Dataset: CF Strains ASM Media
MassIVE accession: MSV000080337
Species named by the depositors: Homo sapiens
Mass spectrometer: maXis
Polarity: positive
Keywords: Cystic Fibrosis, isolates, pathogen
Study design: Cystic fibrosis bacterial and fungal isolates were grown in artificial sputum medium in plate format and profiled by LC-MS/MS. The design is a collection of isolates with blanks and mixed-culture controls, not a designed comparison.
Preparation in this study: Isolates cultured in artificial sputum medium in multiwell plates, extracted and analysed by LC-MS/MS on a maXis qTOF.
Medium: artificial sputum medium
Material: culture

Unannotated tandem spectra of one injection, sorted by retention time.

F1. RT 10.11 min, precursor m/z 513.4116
mz	height
513.412	100
485.197	8
470.919	9
469.320	8
467.363	8
457.296	9
409.667	8
367.000	8
336.794	8
317.798	10
299.270	9
291.200	9
291.077	11
283.262	22
257.267	8
256.260	16
228.226	9
135.121	8

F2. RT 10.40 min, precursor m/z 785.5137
mz	height
785.509	71
783.572	30
783.056	27
782.568	65
476.302	22
475.286	19
319.211	25
261.170	58
258.160	40
233.174	29
229.144	60
203.129	62
200.125	52
185.076	19
184.073	100
175.133	25
99.078	24
87.045	65

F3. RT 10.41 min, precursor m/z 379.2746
mz	height
379.274	100
361.268	23
358.076	12
247.128	12
235.128	14
211.085	25
208.101	13
206.081	37
196.102	12
195.090	25
183.053	15
182.084	19
172.073	13
170.089	19
169.080	43
169.061	13
163.156	11
125.997	13

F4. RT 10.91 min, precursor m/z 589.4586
mz	height
589.454	11
587.694	12
587.546	100
572.460	11
448.928	11
389.259	10
319.022	11
314.836	11
310.330	15
305.294	10
264.264	10
236.247	14
222.980	10
206.139	17
177.139	11
133.084	10
111.121	15
95.052	12

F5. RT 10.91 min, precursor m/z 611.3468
mz	height
609.333	20
555.397	21
554.393	36
553.386	46
463.156	12
440.706	14
381.206	13
315.179	12
314.182	20
313.181	100
288.117	12
279.239	12
264.267	12
256.260	13
250.256	15
158.893	15
151.144	12
104.038	13

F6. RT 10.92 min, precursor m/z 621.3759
mz	height
619.595	22
619.370	31
618.598	21
553.394	50
541.015	26
540.007	29
477.995	31
393.970	20
372.259	18
328.342	19
315.186	20
313.182	100
283.285	20
283.225	18
282.279	29
264.268	83
115.091	38
99.080	20

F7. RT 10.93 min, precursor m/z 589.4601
mz	height
587.546	100
587.429	10
571.543	9
563.379	7
544.442	7
543.348	9
459.319	9
338.337	7
310.304	6
282.290	9
277.206	6
251.049	8
196.162	7
193.087	9
132.100	8
121.061	8
117.090	7
107.085	11

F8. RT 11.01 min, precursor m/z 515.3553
mz	height
515.354	100
513.417	14
473.286	10
469.350	13
469.319	14
451.311	10
441.245	11
426.798	10
376.783	10
363.786	10
318.791	10
284.261	14
283.271	12
252.267	11
233.800	11
161.121	10
102.096	11
95.083	10

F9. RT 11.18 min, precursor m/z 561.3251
mz	height
561.323	100
559.514	54
559.381	92
545.463	16
517.353	15
516.326	15
515.315	15
461.319	16
457.264	18
337.186	16
310.297	16
282.278	30
281.297	15
264.270	19
142.157	18
107.966	18
101.069	16
96.043	19

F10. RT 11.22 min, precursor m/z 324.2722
mz	height
324.273	100
322.269	20
307.187	8
251.207	13
239.870	12
234.184	10
228.897	10
215.893	10
210.128	9
190.028	9
171.091	8
158.968	17
119.890	9
107.083	12
102.032	8
99.013	14
90.976	16
86.012	14

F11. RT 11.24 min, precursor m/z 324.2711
mz	height
324.271	100
252.172	9
233.898	9
225.135	7
224.145	8
215.887	7
187.112	9
154.071	9
134.095	7
128.051	18
126.039	8
112.865	8
112.022	25
99.013	14
96.088	7
95.001	9
90.978	7
86.008	11

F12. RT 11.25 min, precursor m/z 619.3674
mz	height
619.364	100
617.540	47
604.609	33
602.538	28
602.016	24
559.649	26
541.008	26
534.580	27
522.324	26
477.987	31
354.931	35
290.935	37
282.310	25
264.270	97
263.254	27
262.255	25
186.963	24
155.011	24

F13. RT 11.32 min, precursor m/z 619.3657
mz	height
619.364	70
617.578	23
573.356	22
540.013	41
477.988	35
477.842	23
457.982	23
415.967	24
414.015	25
352.736	24
293.814	25
281.132	23
264.269	100
254.758	24
250.249	24
174.995	25
143.021	22
140.074	24

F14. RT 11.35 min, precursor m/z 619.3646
mz	height
619.367	100
616.574	19
593.599	21
573.364	29
561.320	19
559.358	19
540.011	50
534.557	22
455.977	19
393.925	23
334.338	20
311.950	25
291.940	23
289.946	20
265.276	18
264.269	27
262.250	22
253.120	20

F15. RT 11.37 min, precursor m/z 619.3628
mz	height
619.368	100
617.471	17
583.471	13
541.001	12
540.010	34
402.305	12
337.098	12
292.298	12
289.946	12
286.238	13
282.280	22
264.269	52
262.253	25
252.273	13
231.962	12
132.993	14
127.988	12
94.953	17

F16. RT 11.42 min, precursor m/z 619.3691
mz	height
619.364	100
616.591	28
574.363	22
552.034	21
540.009	29
490.091	28
483.076	25
475.998	24
475.920	22
467.948	20
389.248	22
341.188	21
331.953	21
291.940	25
282.278	58
270.918	21
264.265	83
193.192	22

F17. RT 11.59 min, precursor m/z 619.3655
mz	height
619.364	71
617.590	18
617.556	17
574.352	18
573.392	19
540.048	20
539.992	40
478.059	19
456.188	19
365.210	18
351.970	24
324.334	18
264.266	100
206.970	21
193.117	22
187.003	22
96.078	21
79.052	18

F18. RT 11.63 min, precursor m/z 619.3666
mz	height
619.368	100
617.384	12
574.373	19
554.385	12
380.338	15
339.186	12
331.952	13
282.303	22
282.278	18
269.245	16
265.273	12
264.267	47
263.258	12
262.259	16
244.159	15
236.232	13
164.115	13
87.042	15

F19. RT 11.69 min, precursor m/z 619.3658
mz	height
619.368	100
617.270	18
616.570	32
595.406	18
573.344	30
558.008	18
540.001	36
466.397	18
350.682	21
311.185	17
284.270	17
282.269	16
264.270	60
262.249	35
236.244	16
184.203	21
97.064	24
95.085	24

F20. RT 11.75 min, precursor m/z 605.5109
mz	height
605.512	100
603.509	15
603.407	25
601.532	12
532.844	15
407.429	10
390.201	13
330.698	16
324.265	20
323.253	77
323.204	29
279.246	16
264.271	14
244.849	12
243.213	11
210.901	14
97.064	12
87.042	11

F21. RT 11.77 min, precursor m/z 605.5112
mz	height
605.512	100
603.503	15
603.401	23
484.007	8
475.308	9
473.274	9
416.154	8
399.388	11
371.175	9
351.058	10
325.264	11
325.029	8
324.259	8
323.255	100
264.268	8
187.006	7
155.164	11
133.084	9

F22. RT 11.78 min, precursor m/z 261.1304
mz	height
261.127	12
259.149	14
247.094	11
232.865	10
189.073	11
188.065	11
183.088	10
177.065	7
176.067	21
175.065	100
172.080	6
162.058	8
147.066	19
146.066	11
143.076	9
138.053	13
133.055	8
130.063	12

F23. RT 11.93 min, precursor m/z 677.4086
mz	height
677.412	100
675.567	26
663.446	17
631.418	23
622.437	19
498.302	25
461.012	24
311.270	21
293.307	21
292.299	17
292.212	16
265.258	20
264.279	21
252.264	16
244.843	17
230.149	17
212.150	16
133.087	19

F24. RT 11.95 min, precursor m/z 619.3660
mz	height
619.367	100
617.330	19
616.378	14
574.359	18
558.022	13
551.451	15
478.015	13
477.976	14
457.979	15
332.947	15
264.310	15
264.266	17
259.219	19
233.117	16
232.914	14
229.966	17
199.075	13
139.082	17

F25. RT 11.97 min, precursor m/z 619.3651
mz	height
619.371	100
617.398	31
617.361	36
561.433	30
559.978	30
558.013	32
541.001	29
404.761	35
393.960	34
373.972	29
329.961	30
264.264	52
262.974	31
203.122	29
149.128	32
135.115	36
124.074	32
85.102	33

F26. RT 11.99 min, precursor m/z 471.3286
mz	height
471.327	100
469.384	12
467.333	13
466.461	11
445.817	12
425.381	10
371.236	10
361.175	13
350.310	11
349.243	10
341.210	12
290.793	11
241.078	10
230.976	14
226.171	11
156.984	11
145.082	14
127.113	11

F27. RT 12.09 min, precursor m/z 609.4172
mz	height
609.417	100
607.556	14
606.408	14
568.464	14
539.861	12
515.312	13
506.322	14
441.217	12
374.111	12
341.331	12
337.285	12
327.331	12
306.279	13
281.303	11
268.300	14
95.085	13
89.062	15
80.945	12

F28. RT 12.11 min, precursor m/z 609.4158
mz	height
609.415	100
606.513	11
590.571	10
476.298	11
470.330	11
431.814	12
423.195	14
414.935	14
324.256	16
301.814	11
283.268	11
268.294	12
222.186	10
179.104	12
176.041	12
175.006	15
158.958	13
88.048	10

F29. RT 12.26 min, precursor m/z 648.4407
mz	height
633.638	17
631.633	14
466.303	14
390.893	13
296.694	14
283.284	13
282.277	42
280.258	21
265.269	21
264.315	16
264.272	100
255.161	14
242.282	15
233.181	13
215.149	16
200.131	14
186.122	15
117.090	13

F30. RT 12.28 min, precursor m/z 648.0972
mz	height
632.636	24
630.606	14
410.847	12
399.233	13
313.198	14
283.277	23
282.276	24
268.118	14
265.277	16
264.307	14
264.270	100
262.258	23
223.967	15
215.146	16
204.141	13
186.123	16
88.048	18
87.042	14

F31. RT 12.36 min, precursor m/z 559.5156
mz	height
559.516	100
544.410	37
542.515	34
541.302	30
536.351	30
515.966	38
515.325	50
490.946	39
395.251	40
357.157	43
295.291	31
294.943	31
284.271	29
283.276	45
282.273	40
263.245	44
123.088	36
121.015	57

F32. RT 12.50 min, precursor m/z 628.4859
mz	height
625.903	12
625.316	10
563.610	9
563.522	10
562.676	9
562.500	9
561.506	26
560.502	100
530.987	11
461.498	9
438.693	10
359.035	9
357.151	10
352.296	10
311.290	12
305.162	9
237.067	10
187.131	12

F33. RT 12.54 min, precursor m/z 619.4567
mz	height
617.587	12
616.582	18
561.503	41
560.500	100
517.310	12
514.484	13
477.998	12
459.322	13
455.986	12
333.952	13
307.273	12
284.256	13
282.283	12
264.268	56
262.244	13
163.140	13
121.113	14
82.940	14

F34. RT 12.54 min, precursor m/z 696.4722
mz	height
693.459	7
676.466	8
639.487	9
638.919	7
564.747	7
563.402	7
562.505	11
561.502	26
560.572	8
560.499	100
495.734	9
358.327	7
301.261	7
157.992	8
145.082	9
124.936	7
120.969	10
87.044	10

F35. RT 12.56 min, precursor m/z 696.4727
mz	height
693.506	8
693.447	7
657.977	6
632.549	7
562.497	14
561.685	8
561.500	24
560.503	100
557.572	7
371.247	10
289.228	7
261.175	9
229.140	10
208.058	7
203.122	8
200.123	7
164.020	7
87.047	6

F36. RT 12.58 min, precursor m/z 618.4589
mz	height
616.579	16
615.584	9
562.500	8
561.504	46
560.608	9
560.498	100
556.479	9
540.012	8
501.150	8
457.340	8
354.242	8
328.316	11
291.950	11
264.267	13
185.057	8
110.072	7
87.044	8
82.949	10

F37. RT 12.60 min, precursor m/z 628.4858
mz	height
626.654	4
564.889	4
562.600	5
562.504	10
561.504	47
560.499	100
558.478	5
412.168	4
264.268	5
217.174	5
211.100	4
203.099	4
195.064	5
175.134	5
133.096	5
132.077	5
117.072	4
115.089	5

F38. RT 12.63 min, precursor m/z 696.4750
mz	height
694.669	19
693.443	10
591.363	10
563.524	14
561.565	12
561.505	29
560.501	100
540.606	10
538.645	10
538.582	11
490.034	10
452.313	11
397.293	10
297.221	12
284.975	10
218.148	13
170.958	10
109.102	17

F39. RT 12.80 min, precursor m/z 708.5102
mz	height
705.436	14
664.462	30
663.455	79
663.369	14
609.400	24
608.393	16
607.490	18
607.390	100
574.155	14
552.331	40
551.329	69
496.270	28
495.263	35
435.265	15
393.420	14
221.221	15
184.074	13
118.060	16

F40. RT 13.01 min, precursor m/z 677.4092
mz	height
677.406	19
664.454	18
663.453	54
608.393	40
607.511	5
607.464	6
607.390	89
560.506	5
552.382	5
552.334	10
551.327	100
496.272	16
495.351	5
495.270	64
494.245	5
440.210	9
439.201	9
115.081	5

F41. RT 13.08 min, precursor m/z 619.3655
mz	height
619.365	100
616.580	43
615.578	18
594.920	17
582.454	18
581.441	22
574.375	18
573.369	18
560.506	44
540.997	18
511.987	17
510.441	18
477.990	23
320.868	17
292.310	18
282.284	25
264.268	69
231.969	19

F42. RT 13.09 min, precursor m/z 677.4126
mz	height
677.414	24
664.459	26
663.455	66
631.404	12
608.395	21
607.394	100
552.332	44
551.330	94
496.274	23
495.373	10
495.265	55
440.213	10
439.201	12
379.242	10
304.836	8
293.297	8
280.300	8
195.212	9

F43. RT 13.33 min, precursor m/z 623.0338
mz	height
623.031	74
540.082	31
540.006	100
477.996	45
435.971	29
410.960	29
393.971	31
369.324	34
351.962	31
349.971	36
340.846	28
331.954	37
324.911	29
291.933	34
204.974	28
184.075	33
123.119	33
115.085	31

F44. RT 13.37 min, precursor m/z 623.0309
mz	height
623.029	100
558.013	38
541.017	21
540.009	78
526.229	17
495.997	17
495.014	17
478.990	20
477.986	43
476.003	19
473.991	17
443.884	16
415.984	21
371.955	16
351.966	21
349.963	20
331.951	21
246.297	17

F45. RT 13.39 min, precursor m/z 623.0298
mz	height
623.032	100
559.017	18
558.003	16
541.004	21
540.005	96
477.991	22
475.995	34
395.967	18
393.975	17
351.962	13
291.940	13
290.007	13
289.963	13
289.926	14
274.937	26
269.994	13
133.068	13
115.085	13

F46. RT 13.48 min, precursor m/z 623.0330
mz	height
623.033	100
558.019	34
541.016	15
540.006	71
477.984	19
475.992	20
455.984	29
415.972	24
414.493	15
413.974	22
393.971	21
353.957	15
351.957	25
331.986	15
331.954	25
308.950	15
274.937	15
246.994	14
